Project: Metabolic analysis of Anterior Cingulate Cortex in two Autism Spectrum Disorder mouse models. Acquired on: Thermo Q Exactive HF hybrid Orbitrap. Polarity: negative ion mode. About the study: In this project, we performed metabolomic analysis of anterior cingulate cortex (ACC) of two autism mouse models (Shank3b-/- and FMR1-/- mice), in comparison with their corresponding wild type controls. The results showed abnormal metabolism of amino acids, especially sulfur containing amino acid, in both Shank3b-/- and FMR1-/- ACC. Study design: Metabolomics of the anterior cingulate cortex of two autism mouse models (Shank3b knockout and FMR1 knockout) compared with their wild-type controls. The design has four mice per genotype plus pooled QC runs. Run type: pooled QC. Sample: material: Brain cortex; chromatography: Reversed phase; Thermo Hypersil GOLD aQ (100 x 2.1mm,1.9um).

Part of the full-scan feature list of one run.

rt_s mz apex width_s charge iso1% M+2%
467 235.9065 1.8e5 8 - - -
467 234.9093 1.3e5 8 - - -
467 237.9777 1.2e5 8 - - -
468 236.0431 1.5e5 3 - - -
468 235.0449 9.6e4 3 - - -
468 116.9323 8.6e4 5 - - -
469 115.9431 1.7e5 6 - - -
469 235.0400 1.4e5 7 - - -
470 115.9443 1.6e5 2 - - -
471 236.0426 1.6e5 2 - - -
471 235.0445 1.1e5 2 - - -
471 235.9083 1.9e5 5 - - -
471 115.8980 1.6e5 2 - - -
473 236.0391 1.9e5 6 - - -
475 115.9430 1.7e5 2 1 14 -
475 235.0407 1.4e5 6 - - -
475 235.9120 1.7e5 2 - - -
475 115.8993 1.8e5 2 - - -
475 234.9135 1.3e5 2 - - -
475 116.9068 9.6e4 2 - - -
476 160.9721 9.3e4 2 - - -
476 115.9252 1.1e5 7 - - -
477 115.8979 1.7e5 2 - - -
478 236.0390 1.9e5 3 - - -
478 115.9432 1.8e5 4 - - -
478 235.9121 1.4e5 3 - - -
478 234.9147 1.0e5 3 - - -
478 237.9777 1.2e5 5 - - -
478 283.2578 9.3e4 4 - - -
480 235.9083 1.8e5 6 - - -
480 234.9107 1.3e5 6 - - -
481 146.0252 4.3e5 14 - - -
482 237.9774 1.3e5 2 - - -
482 236.0361 1.3e5 2 - - -
482 121.0299 7.7e5 7 - - -
483 236.0406 1.8e5 5 - - -
483 115.9436 1.8e5 2 - - -
483 160.9728 9.2e4 2 - - -
483 200.1296 1.7e5 4 - - -
483 115.8992 1.7e5 3 - - -
485 115.9442 1.7e5 1 - - -
485 115.8995 1.6e5 2 - - -
485 235.9114 1.5e5 2 - - -
487 121.0299 7.3e5 6 - - -
487 234.9137 1.3e5 4 - - -
487 236.0933 4.1e5 4 1 13 -
487 115.8979 1.8e5 2 - - -
487 116.9054 8.9e4 4 - - -
488 237.9776 1.2e5 2 - - -
489 283.2577 1.2e5 4 - - -
489 255.2274 1.1e5 4 - - -
489 236.0387 1.9e5 6 - - -
490 115.9446 1.6e5 2 - - -
490 235.9124 1.4e5 3 - - -
490 115.8993 1.8e5 3 - - -
490 116.9068 8.8e4 2 - - -
491 115.8978 1.9e5 4 - - -
491 235.9063 1.7e5 4 - - -
491 234.9089 1.2e5 4 - - -
492 187.0072 1.7e5 4 1 14 -
492 235.0388 1.2e5 4 - - -
493 115.9432 1.9e5 8 - - -
493 235.0410 1.4e5 19 - - -
493 116.9514 9.4e4 10 - - -
493 168.1035 1.4e5 4 - - -
494 236.0424 1.6e5 4 - - -
494 157.0874 5.1e5 648 - - -
494 145.0875 2.1e5 9 1 8 -
494 255.0895 1.9e5 4 1 13 -
494 160.9005 8.4e4 4 - - -
494 435.1532 8.3e4 4 1 21 -
494 375.1319 1.6e5 4 1 21 -
494 236.0354 1.1e5 4 - - -
494 103.0404 9.5e4 7 - - -
495 100.9340 1.1e6 103 - - -
495 285.2716 1.2e5 649 - - -
495 115.8989 1.9e5 4 - - -
495 234.9119 1.3e5 4 - - -
495 160.8984 9.8e4 16 - - -
495 116.9055 9.4e4 6 - - -
496 115.0769 9.0e5 8 - - -
496 115.9162 9.0e4 36 - - -
496 115.9435 2.0e5 8 - - -
496 160.9739 9.2e4 5 - - -
496 116.9525 8.8e4 4 - - -
497 172.0985 1.0e5 4 - - -
497 116.9067 8.9e4 5 - - -
498 171.0570 8.7e4 5 - - -
498 237.9777 1.2e5 13 - - -
498 121.0299 7.1e5 7 - - -
499 235.9063 1.6e5 4 - - -
499 160.9718 9.4e4 4 - - -
499 235.9127 1.1e5 2 - - -
499 151.0405 2.5e5 7 - - -
500 115.8979 2.0e5 4 - - -
500 234.9095 1.3e5 5 - - -
501 121.0299 7.0e5 20 - - -
501 236.0425 1.7e5 4 - - -
501 115.8990 2.0e5 2 - - -
502 115.9245 1.5e5 5 - - -
502 236.0358 1.2e5 2 - - -
502 115.9427 2.0e5 2 - - -
503 235.0445 9.4e4 4 - - -
503 460.1773 8.5e4 8 - - -
504 115.8971 1.3e5 1 - - -
504 115.9440 1.9e5 2 - - -
505 115.9233 1.5e5 2 - - -
505 115.9442 2.0e5 2 - - -
506 116.9526 8.6e4 3 - - -
506 237.9773 1.3e5 6 - - -
506 235.9089 1.8e5 7 - - -
506 234.9114 1.3e5 7 - - -
507 235.9052 1.4e5 3 - - -
507 234.9078 9.6e4 2 - - -
507 383.9415 1.1e5 272 - - -
507 234.9151 8.4e4 2 - - -
508 115.9268 9.8e4 3 - - -
508 115.8977 1.8e5 3 - - -
509 115.9430 2.0e5 5 - - -
509 236.0372 1.7e5 5 - - -
509 235.0391 1.4e5 3 - - -
510 160.9009 8.9e4 5 - - -
510 115.9164 9.0e4 7 - - -
511 235.0414 1.3e5 5 - - -
511 234.9148 9.4e4 4 - - -
511 236.0409 1.8e5 4 - - -
511 160.9721 1.0e5 6 - - -
512 115.9242 1.5e5 3 - - -
512 235.9123 1.3e5 4 - - -
513 235.9057 1.5e5 3 - - -
513 115.9163 9.6e4 6 - - -
513 115.9423 1.7e5 2 - - -
513 235.0380 1.1e5 3 - - -
514 319.1342 8.2e4 5 - - -
514 115.8987 2.2e5 3 - - -
514 234.9117 1.2e5 6 - - -
514 116.9059 9.2e4 3 - - -
515 236.0352 8.6e4 4 - - -
515 115.9446 1.8e5 2 - - -
516 115.8973 1.7e5 1 - - -
516 115.9162 9.7e4 3 - - -
516 171.1032 1.1e6 657 - - -
516 116.9525 8.9e4 5 - - -
517 183.1031 1.4e5 9 - - -
518 115.9425 2.0e5 1 - - -
518 115.9252 2.1e5 10 - - -
518 116.9329 9.4e4 5 - - -
519 115.8985 2.2e5 3 - - -
519 116.9061 9.6e4 5 - - -
520 172.1065 1.1e5 559 - - -
521 173.1188 2.8e5 5 - - -
521 235.9056 1.3e5 5 - - -
521 115.9161 1.2e5 4 - - -
522 115.9254 1.3e5 8 - - -
523 225.0083 6.5e5 4 - - -
523 115.8979 2.2e5 5 - - -
523 237.9772 1.3e5 13 - - -
523 234.9088 1.1e5 5 - - -
524 115.9152 9.6e4 1 - - -
524 226.0072 8.5e4 4 - - -
524 121.0300 6.6e5 93 - - -
524 236.0389 1.8e5 10 - - -
524 235.0405 1.4e5 11 - - -
524 160.9723 1.0e5 10 - - -
525 116.9514 9.6e4 9 - - -
525 115.9432 2.3e5 9 - - -
526 115.9159 1.2e5 2 - - -
526 215.1294 3.1e5 5 1 14 -
527 235.9630 8.2e4 2 - - -
527 115.9445 2.1e5 2 - - -
528 115.9163 9.7e4 4 - - -
528 115.9427 2.2e5 4 - - -
529 236.0367 1.4e5 5 - - -
529 235.0387 1.4e5 3 - - -
529 235.9877 1.3e5 18 - - -
529 234.9898 9.4e4 17 - - -
530 216.1246 8.9e4 13 - - -
530 116.9059 9.6e4 9 - - -
530 235.9090 1.7e5 10 - - -
531 384.9392 1.0e5 290 - - -
531 458.1616 1.1e5 5 1 23 -
532 115.8984 2.3e5 8 - - -
532 115.9235 2.1e5 1 - - -
532 160.8989 1.1e5 11 - - -
532 115.9172 1.0e5 2 - - -
534 237.9725 1.4e5 84 - - -
534 235.9055 1.3e5 1 - - -
535 189.1137 1.0e5 4 - - -
535 116.9522 9.9e4 3 - - -
536 235.9881 1.2e5 6 - - -
536 288.2186 8.7e4 6 - - -
537 115.9442 2.7e5 6 - - -
537 115.8972 1.6e5 1 - - -
537 235.0428 1.4e5 3 - - -
537 160.9733 1.3e5 3 - - -
537 235.9048 9.3e4 1 - - -
538 115.9161 1.2e5 8 - - -
538 115.8985 2.8e5 2 - - -
538 231.8701 2.6e5 248 - - -
538 236.0433 1.2e5 3 - - -
538 206.9387 9.4e4 303 - - -
539 115.9423 1.7e5 2 - - -
539 230.8700 1.2e6 265 - - -
539 201.8595 6.0e5 266 - - -
539 228.8755 1.4e5 250 - - -
539 115.8995 2.1e5 2 - - -
539 116.9527 9.4e4 2 - - -
540 161.9141 8.5e4 184 - - -
540 115.9426 2.2e5 1 - - -
540 236.0364 1.3e5 5 - - -
541 237.9775 1.2e5 13 - - -
541 234.9084 9.8e4 2 - - -
541 273.1286 2.8e5 4 1 12 -
541 231.0646 1.5e5 4 - - -
541 326.0211 2.5e5 4 - - -
541 325.0237 2.1e5 4 - - -
541 115.9162 1.2e5 8 - - -
543 236.0428 1.7e5 4 - - -
543 160.9747 1.2e5 4 - - -
543 234.9902 8.4e4 8 - - -
543 234.9873 8.2e4 2 - - -
544 115.8990 2.7e5 2 - - -
544 115.9449 1.5e5 1 - - -
545 115.9434 2.7e5 4 - - -
545 116.9518 1.1e5 5 - - -
545 116.9323 9.4e4 9 - - -
546 234.9082 1.1e5 4 - - -
547 255.2277 1.4e5 4 - - -
547 235.9125 9.9e4 4 - - -
547 227.1296 9.6e4 6 - - -
548 138.0202 7.4e5 5 1 6 -
548 115.9442 2.5e5 1 - - -
548 236.0425 1.5e5 2 - - -
548 160.9745 1.0e5 2 - - -
548 116.9528 8.6e4 2 - - -
549 235.9060 1.4e5 1 - - -
549 234.9084 9.8e4 3 - - -
549 115.9162 1.2e5 11 - - -
549 115.8998 1.7e5 1 - - -
550 234.9873 9.8e4 2 - - -
550 234.9894 9.2e4 11 - - -
551 115.9432 2.6e5 5 - - -
551 215.0104 2.8e5 799 - - -
552 214.1455 3.9e5 4 1 13 -
552 235.9118 1.1e5 2 - - -
552 462.1931 1.0e5 6 - - -
552 116.9527 9.3e4 5 - - -
552 116.9072 9.1e4 9 - - -
552 169.0876 1.1e5 34 - - -
555 115.9237 2.1e5 2 - - -
556 237.9771 1.2e5 7 - - -
556 115.8982 2.6e5 2 - - -
556 234.9898 8.6e4 6 - - -
557 255.2276 1.3e5 3 - - -
558 235.9880 1.2e5 7 - - -
558 236.0421 1.6e5 8 - - -
558 115.9163 1.3e5 8 - - -
559 235.9055 1.2e5 2 - - -
559 234.9080 8.3e4 2 - - -
559 115.9441 2.6e5 2 - - -
559 236.0392 1.5e5 2 - - -
560 185.1188 3.1e5 5 1 13 -
560 115.8995 2.3e5 2 - - -
560 236.0423 1.3e5 1 - - -
561 236.0367 1.3e5 2 - - -
562 235.9875 1.2e5 8 - - -
563 144.0460 2.9e5 6 - - -
563 115.9430 2.6e5 8 - - -
563 363.1063 8.7e4 4 - - -
564 236.0394 1.6e5 11 - - -
564 237.9772 1.2e5 18 - - -
564 173.1189 1.1e5 5 - - -
565 235.0405 1.5e5 12 - - -
565 115.9161 1.1e5 3 - - -
565 115.8997 2.3e5 5 - - -
565 235.9124 1.1e5 3 - - -
566 234.9897 8.3e4 18 - - -
567 235.9071 1.5e5 2 - - -
569 115.9161 1.3e5 9 - - -
569 160.9723 1.1e5 8 - - -
569 115.8995 2.4e5 1 - - -
569 235.9115 1.3e5 1 - - -
569 160.9007 1.0e5 1 - - -
569 234.9140 9.4e4 1 - - -
569 116.9070 8.6e4 1 - - -
569 159.1032 2.4e5 6 - - -
570 115.9172 1.1e5 2 - - -
570 116.9514 9.7e4 12 - - -
570 255.2277 1.2e5 5 - - -
571 321.0447 9.6e4 5 - - -
571 236.0427 1.2e5 3 - - -
571 160.9746 8.7e4 3 - - -
573 236.0367 1.2e5 4 - - -
573 116.9334 8.5e4 10 - - -
575 115.9429 2.5e5 3 - - -
575 236.0391 1.5e5 5 - - -
576 115.8997 2.1e5 2 - - -
576 237.9771 9.5e4 4 - - -
576 116.9527 8.2e4 4 - - -
577 115.9441 2.7e5 3 - - -
577 235.9882 1.1e5 16 - - -
578 115.9428 2.5e5 2 - - -
578 235.0404 1.5e5 2 - - -
579 225.0083 6.4e5 4 - - -
579 115.8980 2.7e5 3 - - -
579 235.9083 1.4e5 3 - - -
579 160.8985 1.2e5 8 - - -
579 116.9056 9.3e4 6 - - -
579 226.0073 9.3e4 4 - - -
580 115.9443 2.4e5 3 - - -
580 234.9101 1.0e5 6 - - -
580 115.8983 2.7e5 3 - - -
581 235.0389 1.5e5 3 - - -
582 116.9334 8.2e4 11 - - -
582 255.2278 1.3e5 3 - - -
582 236.0422 1.4e5 7 - - -
583 235.0424 1.4e5 2 - - -
583 460.1774 1.0e5 5 1 27 -
583 116.9333 8.2e4 12 - - -
584 115.9159 1.3e5 2 - - -
585 115.8984 3.1e5 5 - - -
585 160.8991 1.4e5 5 - - -
585 116.9061 1.0e5 5 - - -
585 432.1822 4.0e5 5 - - -
587 236.0356 8.5e4 4 - - -
587 218.0152 9.3e4 181 - - -
588 237.9776 1.0e5 14 - - -
588 264.9097 8.5e4 169 - - -
589 115.9427 2.8e5 1 - - -
589 235.0399 1.7e5 2 - - -
589 160.9714 1.3e5 2 - - -
589 255.2277 1.4e5 5 - - -
589 160.9013 1.0e5 3 - - -
590 115.8992 2.9e5 1 - - -
590 187.1344 2.3e5 4 1 14 -
590 115.9161 1.5e5 5 - - -
590 235.9113 1.2e5 1 - - -
590 234.9138 8.9e4 1 - - -
590 115.9440 3.2e5 10 - - -
590 160.9735 1.5e5 11 - - -
590 236.0396 1.4e5 3 - - -
590 116.9521 1.1e5 11 - - -
590 219.0115 9.3e4 208 - - -
591 235.9881 9.8e4 4 - - -
592 115.8979 3.0e5 3 - - -
592 235.9082 1.4e5 4 - - -
592 234.9105 1.0e5 6 - - -
592 287.1441 9.4e4 4 - - -
593 229.1451 1.9e5 5 - - -
593 236.0427 1.3e5 3 - - -
593 241.0546 1.0e5 3 - - -
594 115.8990 2.9e5 2 - - -
594 115.9236 2.5e5 1 - - -
594 201.1137 1.9e5 5 - - -
595 115.9164 1.3e5 5 - - -
596 116.9330 9.5e4 7 - - -
596 138.0201 1.0e5 19 - - -
597 115.9437 3.1e5 7 - - -
597 236.0393 1.4e5 8 - - -
597 255.2276 1.3e5 5 - - -
598 115.9237 1.9e5 2 - - -
598 235.9880 8.6e4 3 - - -
599 237.9776 1.0e5 37 - - -
599 225.0084 9.3e4 4 - - -
599 115.8977 2.9e5 4 - - -
599 235.9065 1.3e5 4 - - -
599 234.9091 9.2e4 4 - - -
600 115.9433 2.9e5 4 - - -
600 297.1352 8.4e4 5 - - -
601 115.9162 1.4e5 6 - - -
601 214.8751 1.4e5 269 - - -
601 207.1031 9.1e4 5 - - -
602 173.1188 3.2e5 4 1 12 -
602 234.9142 8.2e4 2 - - -
603 236.0425 1.2e5 2 - - -
603 115.8988 2.9e5 2 - - -
603 235.9102 1.3e5 6 - - -
603 160.8996 1.2e5 3 - - -
603 234.9113 9.4e4 1 - - -
603 115.9419 1.4e5 2 - - -
603 116.9064 9.4e4 4 - - -
604 236.0361 8.7e4 1 - - -
604 241.0737 1.1e5 5 - - -
604 199.1345 1.8e5 7 1 12 -
604 197.1188 9.6e4 6 - - -
605 115.9438 3.0e5 5 - - -
606 235.9881 8.7e4 2 - - -
606 373.0219 8.4e4 3 - - -
606 228.1611 6.4e5 4 1 15 -
606 221.0825 3.3e5 5 1 13 -
606 115.8978 2.9e5 3 1 12 -
606 115.9424 2.3e5 1 - - -
606 115.9160 1.4e5 5 - - -
606 160.8981 1.2e5 3 - - -
606 116.9054 9.6e4 3 - - -
607 116.9528 8.8e4 3 - - -
608 235.9056 1.2e5 4 - - -
608 116.9334 8.6e4 10 - - -
608 236.0393 1.3e5 3 - - -
610 166.0409 2.5e5 4 - - -
